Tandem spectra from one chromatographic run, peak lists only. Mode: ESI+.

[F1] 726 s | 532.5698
strong (>30%): 226.9512 256.2679 284.2921 529.8203 530.5259
medium (5-30%): 106.0095 158.9614 173.0741 262.9457 320.1473 331.1124 336.3759 340.3613 345.3465 361.0966 363.1696 386.1814 395.0847 408.8070 415.9101 439.2740 466.8248 489.3156 496.3566 516.8763 525.2881 529.3034 529.4096 529.5836 530.2248 530.3135 530.4058 530.8114

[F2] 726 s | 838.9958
strong (>30%): 226.9510 566.8889
medium (5-30%): 76.9032 155.1040 158.9636 159.0140 160.9771 163.0030 210.0780 265.9632 266.9650 298.0285 331.2211 362.9279 368.9276 430.9171 434.9766 465.2441 472.8932 498.9018 517.4147 527.9044 537.2811 568.8970 634.8682 636.8823 702.8553 705.8887 736.4728 770.8410 771.4863 771.8403 775.5338 777.5224 806.0250 812.8918

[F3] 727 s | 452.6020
strong (>30%): 164.9393 209.0410 228.2638 283.1762 315.1575 320.0403 327.1271 375.2679 385.1417 385.1808 385.2374 386.1734 408.3764 413.4059 419.2562 450.2472 450.5043

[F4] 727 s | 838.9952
strong (>30%): 158.9662 226.9518 566.8928 702.8624
medium (5-30%): 169.8407 219.1192 227.9552 265.9612 266.9703 294.9400 362.9292 363.9317 424.4709 430.9125 467.8741 481.0538 488.8708 503.2557 505.2395 507.1555 535.9210 536.3403 565.2538 566.2423 579.1652 634.8629 637.2736 637.4091 675.3683 704.4194 718.4141 759.5508 771.4790 775.5289 794.4184 837.4784

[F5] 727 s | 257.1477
strong (>30%): 109.9710 158.9612 177.7966 225.0704 240.1057 255.1159 255.1474

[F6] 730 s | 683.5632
strong (>30%): 122.0957 149.1039 150.1310 158.9638 188.1083 213.1077 216.9328 226.9466 243.1225 243.9391 269.0913 295.9290 299.9129 311.2971 317.0210 355.0786 359.0227 410.1223 429.1046 430.9196 461.0376 462.2517 474.9405 480.9871 485.2819 521.5854 574.5519 613.3361 614.3358 616.9331 634.8732 680.4866 680.6791 681.3336 681.4343 681.5391

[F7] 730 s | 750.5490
strong (>30%): 709.3810 710.3826 711.3813
medium (5-30%): 226.9493 683.4319 712.3865 746.8470 747.4362 747.8464 748.8573
weak (<5%): 135.0048 251.0824 252.8765 271.9746 272.7101 294.9338 301.2099 329.1772 387.2170 543.9459 547.2504 555.2576 558.4767 623.5138 655.5237 656.3187 693.3399 694.3450 695.3565 710.4948 713.3898 748.4305

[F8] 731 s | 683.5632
strong (>30%): 150.1216 226.9520 227.9647 265.9627 332.1826 333.9328 406.9595 408.9327 410.9107 430.0932 430.9161 464.2455 520.5840 521.5787 557.3079 613.3278 613.5424 618.4229 680.4336 681.3545 681.4136
medium (5-30%): 129.9841 250.9522 272.9719 283.2715 340.2454 362.9187 363.0703 449.1002 495.2650 536.4473 549.2608 581.4811 639.4864 680.7383 681.5862

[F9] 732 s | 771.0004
strong (>30%): 226.9523 362.9273 566.8886 634.8734
medium (5-30%): 108.0855 158.9647 217.1223 265.1779 265.9605 281.9367 291.2434 294.9388 332.9808 366.0602 379.0716 393.0081 395.0936 430.9155 456.8327 494.5635 498.4118 498.9020 499.9035 507.1295 519.3013 601.3117 613.4067 633.5375 635.8871 637.3975 656.2698 701.3846 702.8640 708.8785 756.3245 769.4615

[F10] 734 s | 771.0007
strong (>30%): 226.9504 430.9146 498.8974
medium (5-30%): 99.0447 158.9623 166.9116 186.1504 200.0926 227.9591 259.0957 282.9565 326.9519 335.2574 362.9234 385.2326 407.0756 409.2061 469.9155 494.5544 499.9066 519.2957 566.8934 567.9085 601.1874 634.8754 635.5321 637.4196 638.4146 686.4013 698.7748 702.4773 702.8597 704.4390 726.6399 736.4992 768.4823

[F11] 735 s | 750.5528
strong (>30%): 709.3821 710.3848 711.3819
medium (5-30%): 693.3476 712.3845
weak (<5%): 713.3857

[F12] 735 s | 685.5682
strong (>30%): 683.4348
medium (5-30%): 108.0797 147.0670 150.1259 158.9632 159.9401 200.9635 226.9536 230.1149 243.9414 267.0022 285.0003 332.9375 341.0208 343.0100 355.0673 359.0348 361.0337 362.9283 378.3014 391.1877 400.9927 429.0898 430.1031 448.2491 494.5753 497.2668 555.5089 566.8779 570.4841 592.4677 614.3288 617.3659 657.4076 682.6401 683.7409

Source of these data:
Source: Cyanobacteria
Mass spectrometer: maXis
Preparation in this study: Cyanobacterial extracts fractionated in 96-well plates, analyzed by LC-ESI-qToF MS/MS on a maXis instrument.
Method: LC-ESI-qToF MS/MS, maXis
Title: Cyanobacteria
Repository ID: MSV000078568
